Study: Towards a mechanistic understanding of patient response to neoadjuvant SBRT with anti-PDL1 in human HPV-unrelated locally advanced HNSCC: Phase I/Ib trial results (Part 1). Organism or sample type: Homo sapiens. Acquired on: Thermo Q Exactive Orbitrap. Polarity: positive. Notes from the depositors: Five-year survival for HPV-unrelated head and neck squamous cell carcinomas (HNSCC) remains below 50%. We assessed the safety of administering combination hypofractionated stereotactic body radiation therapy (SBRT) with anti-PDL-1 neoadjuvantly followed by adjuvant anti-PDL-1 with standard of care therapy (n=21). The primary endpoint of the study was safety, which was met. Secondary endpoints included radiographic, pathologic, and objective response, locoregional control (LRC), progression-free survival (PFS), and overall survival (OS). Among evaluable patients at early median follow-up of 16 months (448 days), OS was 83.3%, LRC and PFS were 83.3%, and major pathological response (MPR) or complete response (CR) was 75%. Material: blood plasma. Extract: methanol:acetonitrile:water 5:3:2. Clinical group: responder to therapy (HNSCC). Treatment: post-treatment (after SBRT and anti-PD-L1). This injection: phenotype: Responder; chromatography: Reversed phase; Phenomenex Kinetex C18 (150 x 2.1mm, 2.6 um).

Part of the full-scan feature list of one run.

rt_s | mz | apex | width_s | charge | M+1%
179 | 208.083 | 8.7e3 | 2 | - | -
179 | 113.060 | 5.0e4 | 4 | - | -
179 | 147.079 | 2.0e4 | 9 | - | -
179 | 154.086 | 1.6e4 | 50 | - | -
179 | 228.232 | 1.6e4 | 8 | - | -
179 | 354.336 | 1.5e4 | 2 | - | -
179 | 234.098 | 1.5e4 | 9 | - | -
179 | 241.119 | 1.5e4 | 3 | - | -
179 | 197.067 | 1.5e4 | 8 | - | -
179 | 230.103 | 1.4e4 | 8 | - | -
179 | 167.081 | 1.4e4 | 4 | - | -
179 | 213.098 | 1.3e4 | 10 | - | -
179 | 150.077 | 1.2e4 | 3 | - | -
179 | 356.069 | 1.2e4 | 4 | - | -
179 | 135.075 | 1.2e4 | 6 | - | -
179 | 149.090 | 1.1e4 | 8 | - | -
179 | 123.069 | 9.1e3 | 4 | - | -
179 | 115.076 | 8.5e3 | 3 | - | -
180 | 161.078 | 1.5e4 | 12 | - | -
180 | 106.053 | 9.5e3 | 6 | - | -
180 | 226.180 | 1.0e5 | 3 | - | -
180 | 209.153 | 5.5e4 | 3 | - | -
180 | 408.308 | 4.8e4 | 4 | - | -
180 | 208.169 | 2.2e4 | 2 | - | -
180 | 191.143 | 2.2e4 | 3 | - | -
180 | 173.132 | 2.2e4 | 4 | - | -
180 | 163.148 | 1.7e4 | 2 | - | -
181 | 83.081 | 2.8e4 | 11 | - | -
181 | 133.076 | 9.5e3 | 5 | - | -
181 | 99.069 | 7.9e3 | 4 | - | -
182 | 536.165 | 5.6e4 | 4 | 1 | 41
182 | 369.351 | 4.8e4 | 4 | 1 | 32
182 | 756.552 | 3.5e4 | 2 | - | -
182 | 555.176 | 1.5e4 | 3 | - | -
182 | 248.059 | 1.0e4 | 3 | - | -
182 | 796.074 | 7.5e3 | 2 | - | -
183 | 83.041 | 2.6e4 | 4 | - | -
183 | 114.030 | 9.9e3 | 2 | - | -
183 | 111.021 | 9.0e3 | 6 | - | -
183 | 757.555 | 1.8e4 | 4 | - | -
183 | 132.066 | 1.6e4 | 7 | - | -
183 | 125.035 | 1.5e4 | 12 | - | -
183 | 140.126 | 1.2e4 | 8 | - | -
184 | 228.196 | 1.6e5 | 2 | 1 | 13
184 | 244.191 | 8.7e4 | 2 | - | -
184 | 780.551 | 5.0e4 | 12 | - | -
184 | 241.074 | 1.9e4 | 10 | - | -
184 | 429.372 | 1.5e4 | 3 | - | -
184 | 87.045 | 1.4e4 | 7 | - | -
184 | 184.957 | 1.4e4 | 13 | - | -
184 | 140.037 | 1.2e4 | 5 | - | -
184 | 236.114 | 1.1e4 | 3 | - | -
184 | 226.180 | 7.7e4 | 3 | - | -
184 | 198.185 | 2.3e4 | 6 | - | -
184 | 368.388 | 1.8e4 | 8 | - | -
184 | 160.087 | 1.2e4 | 6 | - | -
184 | 170.081 | 1.0e4 | 7 | - | -
184 | 178.072 | 1.5e4 | 3 | - | -
184 | 229.119 | 1.5e4 | 6 | - | -
184 | 107.048 | 1.4e4 | 5 | - | -
184 | 146.081 | 1.3e4 | 8 | - | -
184 | 164.093 | 1.2e4 | 9 | - | -
184 | 465.128 | 1.1e4 | 7 | - | -
185 | 125.059 | 1.9e4 | 8 | - | -
185 | 86.037 | 1.9e4 | 9 | - | -
185 | 124.059 | 1.6e4 | 17 | - | -
185 | 127.074 | 1.6e4 | 7 | - | -
185 | 257.114 | 1.6e4 | 10 | - | -
185 | 215.104 | 1.6e4 | 5 | - | -
185 | 178.080 | 1.4e4 | 11 | - | -
185 | 71.025 | 1.4e4 | 4 | - | -
185 | 155.056 | 1.4e4 | 4 | - | -
185 | 186.131 | 1.0e4 | 5 | - | -
186 | 100.087 | 1.4e4 | 8 | - | -
186 | 297.242 | 1.3e4 | 10 | - | -
186 | 114.079 | 1.3e4 | 6 | - | -
186 | 145.097 | 1.1e4 | 3 | - | -
186 | 86.037 | 2.1e4 | 6 | - | -
186 | 701.558 | 1.8e4 | 8 | - | -
186 | 152.071 | 1.6e4 | 25 | - | -
186 | 85.053 | 1.5e4 | 14 | - | -
186 | 108.064 | 1.2e4 | 4 | - | -
186 | 524.370 | 1.2e4 | 5 | - | -
186 | 75.101 | 2.1e4 | 13 | - | -
186 | 248.059 | 1.4e4 | 2 | - | -
187 | 334.310 | 6.2e4 | 2 | - | -
187 | 146.117 | 4.9e4 | 5 | - | -
187 | 775.603 | 3.3e4 | 14 | - | -
187 | 796.581 | 3.2e4 | 8 | - | -
187 | 108.081 | 2.3e4 | 11 | - | -
187 | 840.524 | 2.1e4 | 3 | - | -
187 | 763.593 | 1.5e4 | 3 | - | -
187 | 136.112 | 1.3e4 | 3 | - | -
187 | 158.081 | 1.6e4 | 21 | - | -
187 | 122.035 | 1.5e4 | 3 | - | -
187 | 110.080 | 1.3e4 | 10 | - | -
187 | 153.066 | 1.2e4 | 3 | - | -
187 | 201.101 | 1.2e4 | 11 | - | -
187 | 86.061 | 1.0e5 | 25 | - | -
187 | 97.053 | 2.3e4 | 6 | - | -
187 | 100.053 | 1.8e4 | 8 | - | -
187 | 102.068 | 1.7e4 | 12 | - | -
188 | 112.063 | 1.4e5 | 21 | - | -
188 | 117.022 | 1.7e4 | 7 | - | -
188 | 150.128 | 1.6e4 | 5 | - | -
188 | 224.011 | 1.5e4 | 2 | - | -
188 | 595.135 | 1.5e4 | 5 | - | -
188 | 84.069 | 1.2e4 | 6 | - | -
188 | 628.194 | 6.4e4 | 3 | 1 | 43
188 | 199.180 | 1.7e4 | 23 | - | -
188 | 96.922 | 1.5e4 | 5 | - | -
189 | 366.373 | 2.8e4 | 6 | - | -
189 | 224.067 | 2.0e4 | 8 | - | -
189 | 269.211 | 1.2e4 | 18 | - | -
189 | 121.975 | 1.6e4 | 6 | - | -
189 | 538.149 | 1.2e4 | 2 | - | -
189 | 299.079 | 1.2e4 | 3 | - | -
190 | 281.051 | 1.2e4 | 5 | - | -
190 | 114.030 | 1.2e4 | 3 | - | -
190 | 88.096 | 1.0e4 | 6 | - | -
190 | 227.154 | 1.7e4 | 25 | - | -
190 | 136.070 | 1.0e4 | 3 | - | -
190 | 137.095 | 1.5e4 | 7 | - | -
190 | 135.055 | 1.3e4 | 5 | - | -
190 | 167.930 | 1.3e4 | 3 | - | -
191 | 111.021 | 1.8e4 | 5 | - | -
191 | 240.232 | 1.7e4 | 10 | - | -
191 | 840.523 | 1.5e4 | 3 | - | -
191 | 268.263 | 1.5e4 | 23 | - | -
191 | 130.098 | 1.4e4 | 19 | - | -
191 | 213.098 | 1.4e4 | 8 | - | -
191 | 146.081 | 1.1e4 | 4 | - | -
191 | 85.068 | 2.8e4 | 16 | - | -
191 | 156.065 | 2.3e4 | 12 | - | -
191 | 264.090 | 2.0e4 | 9 | - | -
191 | 243.099 | 1.6e4 | 6 | - | -
191 | 109.102 | 1.6e4 | 4 | - | -
191 | 72.058 | 1.5e4 | 4 | - | -
191 | 97.053 | 1.4e4 | 3 | - | -
191 | 168.065 | 1.2e4 | 4 | - | -
191 | 281.247 | 1.2e4 | 3 | - | -
192 | 238.130 | 1.7e5 | 61 | 1 | 11
192 | 147.079 | 2.8e4 | 12 | - | -
192 | 155.056 | 2.6e4 | 6 | - | -
192 | 86.037 | 1.9e4 | 4 | - | -
192 | 132.066 | 1.4e4 | 7 | - | -
192 | 201.096 | 1.1e4 | 2 | - | -
192 | 430.380 | 2.1e5 | 6 | 1 | 28
192 | 113.060 | 4.8e4 | 12 | - | -
192 | 486.393 | 3.2e4 | 4 | - | -
192 | 164.094 | 1.8e4 | 9 | - | -
192 | 131.053 | 1.7e4 | 10 | - | -
192 | 150.128 | 1.6e4 | 2 | - | -
192 | 148.050 | 1.5e4 | 3 | - | -
192 | 206.140 | 1.5e4 | 3 | - | -
192 | 181.084 | 1.9e4 | 16 | - | -
192 | 374.098 | 1.6e4 | 18 | - | -
192 | 356.070 | 1.6e4 | 3 | - | -
193 | 254.248 | 1.9e4 | 15 | - | -
193 | 127.123 | 1.7e4 | 9 | - | -
193 | 103.956 | 1.7e4 | 15 | - | -
193 | 100.113 | 1.6e4 | 11 | - | -
193 | 247.096 | 1.5e4 | 7 | - | -
193 | 429.372 | 6.2e4 | 5 | - | -
193 | 445.367 | 4.6e4 | 2 | - | -
193 | 164.118 | 2.3e4 | 10 | - | -
193 | 196.119 | 1.5e4 | 4 | - | -
193 | 156.113 | 1.5e4 | 5 | - | -
194 | 86.037 | 2.6e4 | 3 | - | -
194 | 170.096 | 1.6e4 | 14 | - | -
194 | 269.211 | 1.5e4 | 5 | - | -
194 | 85.062 | 1.4e4 | 4 | - | -
194 | 84.069 | 1.4e4 | 5 | - | -
194 | 166.080 | 1.3e4 | 4 | - | -
194 | 125.047 | 1.0e4 | 4 | - | -
194 | 158.081 | 1.6e4 | 3 | - | -
194 | 203.112 | 1.3e4 | 2 | - | -
195 | 89.507 | 1.7e4 | 9 | - | -
195 | 228.232 | 1.3e4 | 4 | - | -
195 | 595.155 | 1.7e4 | 3 | - | -
195 | 98.024 | 1.3e4 | 3 | - | -
196 | 169.145 | 3.2e4 | 14 | - | -
196 | 83.073 | 2.9e4 | 8 | - | -
196 | 121.975 | 2.2e4 | 5 | - | -
197 | 165.983 | 7.3e4 | 3 | - | -
197 | 85.053 | 1.9e4 | 7 | - | -
197 | 113.060 | 5.6e4 | 3 | - | -
197 | 130.086 | 4.8e4 | 39 | - | -
197 | 110.060 | 4.7e4 | 35 | - | -
197 | 83.040 | 4.2e4 | 6 | - | -
197 | 108.064 | 2.8e4 | 3 | - | -
197 | 123.069 | 2.2e4 | 11 | - | -
197 | 178.097 | 2.1e4 | 6 | - | -
197 | 136.070 | 2.1e4 | 4 | - | -
197 | 186.131 | 2.1e4 | 9 | - | -
197 | 184.957 | 1.8e4 | 9 | - | -
197 | 212.092 | 1.8e4 | 2 | - | -
197 | 173.078 | 1.7e4 | 15 | - | -
197 | 281.051 | 1.6e4 | 4 | - | -
197 | 92.038 | 1.4e4 | 3 | - | -
197 | 758.568 | 1.3e5 | 3 | - | -
197 | 142.050 | 1.7e4 | 5 | - | -
198 | 82.639 | 3.5e4 | 8 | - | -
198 | 810.592 | 2.4e4 | 5 | - | -
198 | 99.043 | 1.8e4 | 7 | - | -
198 | 369.351 | 8.2e4 | 3 | - | -
198 | 113.060 | 5.7e4 | 1 | - | -
198 | 114.055 | 5.4e4 | 37 | - | -
198 | 283.263 | 4.1e4 | 28 | - | -
198 | 83.486 | 4.1e4 | 14 | - | -
198 | 97.053 | 3.5e4 | 1 | - | -
198 | 119.082 | 3.2e4 | 6 | - | -
198 | 180.124 | 2.4e4 | 9 | - | -
198 | 297.242 | 2.1e4 | 7 | - | -
198 | 76.059 | 2.1e4 | 6 | - | -
198 | 240.232 | 2.0e4 | 2 | - | -
198 | 109.051 | 1.9e4 | 6 | - | -
198 | 114.030 | 1.7e4 | 9 | - | -
198 | 227.154 | 1.6e4 | 3 | - | -
198 | 667.175 | 4.4e4 | 17 | - | -
198 | 255.231 | 3.8e4 | 34 | - | -
198 | 298.082 | 2.4e4 | 20 | - | -
199 | 144.065 | 4.9e4 | 34 | - | -
199 | 86.037 | 2.9e4 | 4 | - | -
199 | 256.263 | 2.1e4 | 7 | - | -
199 | 106.053 | 2.0e4 | 9 | - | -
199 | 150.066 | 2.2e5 | 35 | - | -
199 | 141.079 | 1.4e5 | 59 | - | -
199 | 126.055 | 7.0e4 | 24 | - | -
199 | 116.058 | 4.5e4 | 13 | - | -
199 | 147.079 | 4.3e4 | 5 | - | -
199 | 97.052 | 3.7e4 | 3 | - | -
199 | 281.051 | 2.1e4 | 2 | - | -
199 | 281.247 | 2.1e4 | 2 | - | -
199 | 102.068 | 2.0e4 | 9 | - | -
199 | 72.058 | 1.6e4 | 5 | - | -
199 | 638.336 | 4.9e4 | 1 | - | -
199 | 185.941 | 3.9e4 | 28 | - | -
199 | 241.074 | 2.0e4 | 2 | - | -
200 | 80.949 | 1.5e5 | 8 | - | -
200 | 82.946 | 5.8e4 | 4 | - | -
200 | 73.040 | 1.3e5 | 35 | - | -
200 | 271.226 | 2.3e4 | 25 | - | -
200 | 222.098 | 2.3e4 | 12 | - | -
200 | 71.025 | 1.8e4 | 4 | - | -
201 | 114.066 | 2.6e5 | 43 | - | -
201 | 156.077 | 2.1e5 | 38 | - | -
201 | 205.108 | 1.0e5 | 32 | - | -
201 | 190.071 | 9.8e4 | 36 | - | -
201 | 111.079 | 9.7e4 | 36 | - | -
201 | 163.061 | 8.8e4 | 29 | - | -
201 | 146.071 | 7.6e4 | 18 | - | -
201 | 463.130 | 6.5e4 | 37 | 1 | 38
201 | 124.040 | 5.7e4 | 48 | - | -
201 | 137.058 | 5.6e4 | 29 | - | -
201 | 153.085 | 5.6e4 | 27 | - | -
201 | 136.074 | 4.9e4 | 17 | - | -
201 | 594.157 | 3.7e4 | 31 | 1 | 60
201 | 149.045 | 3.6e4 | 30 | - | -
201 | 118.065 | 3.5e4 | 29 | - | -
201 | 197.067 | 3.4e4 | 29 | - | -
201 | 149.071 | 3.2e4 | 12 | - | -
201 | 213.098 | 3.1e4 | 3 | - | -
201 | 146.117 | 3.0e4 | 5 | - | -
201 | 219.107 | 2.9e4 | 12 | - | -
201 | 152.071 | 2.6e4 | 10 | - | -
201 | 243.099 | 2.6e4 | 18 | - | -
201 | 129.055 | 2.1e4 | 10 | - | -
201 | 121.040 | 2.1e4 | 10 | - | -
201 | 236.114 | 2.0e4 | 8 | - | -
201 | 259.130 | 1.8e4 | 5 | - | -
201 | 104.107 | 2.8e5 | 1 | - | -
201 | 268.104 | 1.0e5 | 54 | - | -
201 | 154.086 | 2.2e4 | 20 | - | -
201 | 123.068 | 2.2e4 | 5 | - | -
201 | 138.055 | 2.1e4 | 23 | - | -
201 | 240.232 | 1.8e4 | 2 | - | -
201 | 756.550 | 1.7e4 | 3 | - | -
201 | 269.211 | 1.7e4 | 5 | - | -
201 | 150.077 | 1.7e4 | 3 | - | -
201 | 131.082 | 1.5e5 | 59 | - | -
201 | 126.074 | 3.2e4 | 31 | - | -
201 | 159.113 | 2.2e4 | 28 | - | -
201 | 199.180 | 2.0e4 | 17 | - | -
202 | 195.088 | 1.4e5 | 38 | - | -
202 | 207.124 | 5.2e4 | 36 | - | -
202 | 86.037 | 3.2e4 | 4 | - | -
202 | 85.053 | 2.1e4 | 3 | - | -
202 | 253.216 | 1.8e4 | 4 | - | -
202 | 158.154 | 2.2e4 | 21 | - | -
202 | 170.096 | 2.0e4 | 4 | - | -
202 | 198.077 | 1.8e4 | 3 | - | -
202 | 127.106 | 3.7e4 | 15 | - | -
202 | 208.155 | 1.8e4 | 4 | - | -
202 | 139.106 | 1.8e4 | 5 | - | -
203 | 85.068 | 3.7e4 | 23 | - | -
203 | 107.048 | 3.0e4 | 27 | - | -
203 | 81.053 | 2.3e4 | 3 | - | -
203 | 96.069 | 2.6e5 | 21 | - | -
203 | 159.076 | 2.5e5 | 43 | - | -
203 | 112.063 | 2.4e5 | 23 | - | -
203 | 112.051 | 2.3e5 | 15 | - | -
203 | 127.087 | 2.1e5 | 35 | - | -
203 | 136.062 | 2.1e5 | 43 | - | -
203 | 74.048 | 2.0e5 | 31 | - | -
203 | 86.061 | 1.8e5 | 35 | - | -
203 | 125.082 | 1.6e5 | 34 | - | -
203 | 141.066 | 1.6e5 | 35 | - | -
203 | 174.090 | 1.5e5 | 35 | - | -
203 | 137.046 | 1.2e5 | 50 | - | -
203 | 151.074 | 1.0e5 | 37 | - | -
203 | 198.087 | 9.0e4 | 36 | - | -
203 | 149.095 | 8.8e4 | 34 | - | -
203 | 88.040 | 8.6e4 | 28 | - | -
203 | 211.082 | 7.4e4 | 25 | - | -
203 | 158.092 | 7.2e4 | 35 | - | -
203 | 103.051 | 6.7e4 | 20 | - | -
203 | 108.069 | 6.2e4 | 28 | - | -
203 | 155.093 | 5.9e4 | 36 | - | -
203 | 99.019 | 5.4e4 | 27 | - | -
203 | 138.085 | 5.4e4 | 35 | - | -
203 | 224.062 | 5.3e4 | 36 | - | -
203 | 168.040 | 4.9e4 | 23 | - | -
203 | 126.079 | 4.3e4 | 23 | - | -
203 | 167.056 | 4.2e4 | 17 | - | -
203 | 147.079 | 4.1e4 | 6 | - | -
203 | 70.041 | 3.4e4 | 26 | - | -
203 | 521.136 | 3.3e4 | 32 | - | -
203 | 124.063 | 3.2e4 | 31 | - | -
203 | 164.105 | 2.5e4 | 2 | - | -
203 | 130.097 | 2.5e4 | 11 | - | -
203 | 155.056 | 2.3e4 | 13 | - | -
203 | 140.045 | 2.3e5 | 28 | - | -
203 | 92.035 | 1.4e5 | 12 | - | -
203 | 115.087 | 1.3e5 | 29 | - | -
203 | 181.072 | 1.1e5 | 32 | - | -
203 | 139.061 | 8.5e4 | 29 | - | -
203 | 193.072 | 7.3e4 | 35 | - | -
203 | 145.061 | 6.6e4 | 31 | - | -
203 | 170.092 | 6.1e4 | 35 | - | -
203 | 227.104 | 4.2e4 | 27 | - | -
203 | 106.050 | 4.0e4 | 20 | - | -
203 | 447.116 | 3.6e4 | 15 | - | -
203 | 155.069 | 3.6e4 | 20 | - | -
203 | 164.094 | 3.2e4 | 16 | - | -
203 | 178.072 | 2.7e4 | 28 | - | -
203 | 208.083 | 2.5e4 | 10 | - | -
203 | 161.078 | 2.4e4 | 15 | - | -
203 | 175.061 | 2.3e4 | 14 | - | -
203 | 157.097 | 2.3e4 | 10 | - | -
203 | 374.098 | 2.1e4 | 5 | - | -
203 | 201.096 | 2.1e4 | 6 | - | -
203 | 151.087 | 2.0e4 | 15 | - | -
204 | 128.082 | 8.7e4 | 31 | - | -
204 | 83.081 | 4.1e4 | 16 | - | -
204 | 169.108 | 2.7e4 | 18 | - | -
204 | 164.093 | 2.3e4 | 12 | - | -
204 | 224.067 | 1.9e4 | 4 | - | -
204 | 775.600 | 1.8e4 | 4 | - | -
204 | 215.128 | 1.7e4 | 7 | - | -
204 | 171.149 | 5.8e4 | 38 | - | -
204 | 128.071 | 5.4e4 | 25 | - | -
204 | 100.027 | 4.4e4 | 6 | - | -
204 | 94.041 | 3.0e4 | 27 | - | -
204 | 166.134 | 2.9e4 | 3 | - | -
204 | 164.069 | 2.5e4 | 16 | - | -
204 | 299.257 | 2.4e4 | 4 | - | -
204 | 181.084 | 2.0e4 | 9 | - | -
204 | 240.232 | 2.0e4 | 1 | - | -
205 | 108.045 | 2.7e4 | 36 | - | -
205 | 169.977 | 2.4e4 | 4 | - | -
205 | 84.032 | 1.2e5 | 25 | - | -
205 | 72.082 | 1.1e5 | 29 | - | -
205 | 155.129 | 8.9e4 | 16 | - | -
205 | 152.118 | 8.1e4 | 17 | - | -
205 | 139.123 | 3.9e4 | 4 | - | -
205 | 223.988 | 1.8e4 | 2 | - | -
206 | 128.118 | 2.6e5 | 10 | - | -
206 | 114.092 | 6.1e4 | 43 | - | -
206 | 75.064 | 4.1e4 | 17 | - | -
206 | 103.087 | 3.9e4 | 26 | - | -
206 | 119.082 | 3.8e4 | 11 | - | -
206 | 73.077 | 3.8e4 | 10 | - | -
206 | 181.145 | 3.5e4 | 25 | - | -
206 | 86.084 | 3.5e4 | 13 | - | -
206 | 113.091 | 3.5e4 | 25 | - | -
206 | 75.032 | 3.1e4 | 13 | - | -
206 | 100.087 | 3.1e4 | 23 | - | -
206 | 127.123 | 2.9e4 | 9 | - | -
206 | 173.078 | 2.7e4 | 25 | - | -
206 | 86.074 | 2.6e4 | 3 | - | -
206 | 89.507 | 2.5e4 | 6 | - | -
206 | 96.081 | 2.5e4 | 5 | - | -
206 | 71.025 | 2.2e4 | 11 | - | -
206 | 297.082 | 1.1e5 | 43 | - | -
206 | 73.049 | 2.9e4 | 23 | - | -
206 | 155.081 | 2.9e4 | 28 | - | -
206 | 284.294 | 2.3e4 | 2 | - | -
206 | 595.135 | 2.1e4 | 12 | - | -
206 | 194.104 | 2.0e4 | 7 | - | -
